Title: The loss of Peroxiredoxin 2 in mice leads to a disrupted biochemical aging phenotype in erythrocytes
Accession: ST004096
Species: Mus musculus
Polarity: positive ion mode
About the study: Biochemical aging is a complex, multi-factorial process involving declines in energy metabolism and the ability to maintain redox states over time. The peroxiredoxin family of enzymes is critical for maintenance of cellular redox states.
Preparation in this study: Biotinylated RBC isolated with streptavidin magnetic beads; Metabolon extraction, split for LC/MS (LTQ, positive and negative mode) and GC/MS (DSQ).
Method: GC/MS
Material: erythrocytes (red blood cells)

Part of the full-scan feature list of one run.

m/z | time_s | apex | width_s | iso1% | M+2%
206.3 | 569 | 6.8e4 | 3 | - | -
133.1 | 570 | 8.7e4 | 4 | - | -
149.1 | 570 | 7.5e4 | 2 | - | -
129.1 | 570 | 8.5e4 | 1 | - | -
86.2 | 571 | 9.4e4 | 2 | - | -
305.2 | 571 | 7.7e4 | 1 | - | -
281.2 | 571 | 1.0e5 | 4 | - | -
115.2 | 571 | 7.1e4 | 1 | - | -
228.2 | 574 | 3.1e5 | 1 | - | -
317.3 | 574 | 2.9e5 | 1 | 30 | 24
126.2 | 574 | 1.8e5 | 1 | - | -
188.2 | 574 | 1.5e5 | 1 | - | -
133.0 | 574 | 1.5e5 | 1 | - | -
155.2 | 574 | 1.4e5 | 2 | - | -
301.3 | 574 | 1.3e5 | 1 | - | -
344.0 | 574 | 1.2e5 | 1 | - | -
200.1 | 574 | 1.1e5 | 1 | - | -
217.2 | 574 | 9.9e4 | 2 | - | -
205.1 | 574 | 9.8e4 | 1 | - | -
59.1 | 574 | 7.6e4 | 1 | - | -
202.3 | 574 | 7.4e4 | 1 | - | -
156.1 | 574 | 3.2e5 | 1 | 13 | 12
72.2 | 574 | 2.7e5 | 2 | - | -
128.1 | 574 | 2.7e5 | 1 | - | -
216.2 | 574 | 2.2e5 | 1 | - | -
204.2 | 574 | 2.2e5 | 1 | - | -
211.3 | 574 | 1.7e5 | 1 | - | -
229.2 | 574 | 1.2e5 | 1 | - | -
207.7 | 574 | 1.1e5 | 2 | - | -
226.2 | 574 | 1.1e5 | 1 | - | -
131.1 | 574 | 1.0e5 | 1 | - | -
139.1 | 574 | 1.0e5 | 1 | - | -
145.2 | 574 | 7.9e4 | 1 | - | -
218.1 | 574 | 7.2e4 | 1 | - | -
133.2 | 575 | 1.0e5 | 2 | - | -
127.2 | 575 | 8.2e4 | 2 | - | -
191.1 | 575 | 8.7e4 | 3 | - | -
149.2 | 577 | 8.1e4 | 1 | - | -
281.2 | 578 | 1.7e5 | 2 | - | -
146.3 | 579 | 9.2e4 | 2 | - | -
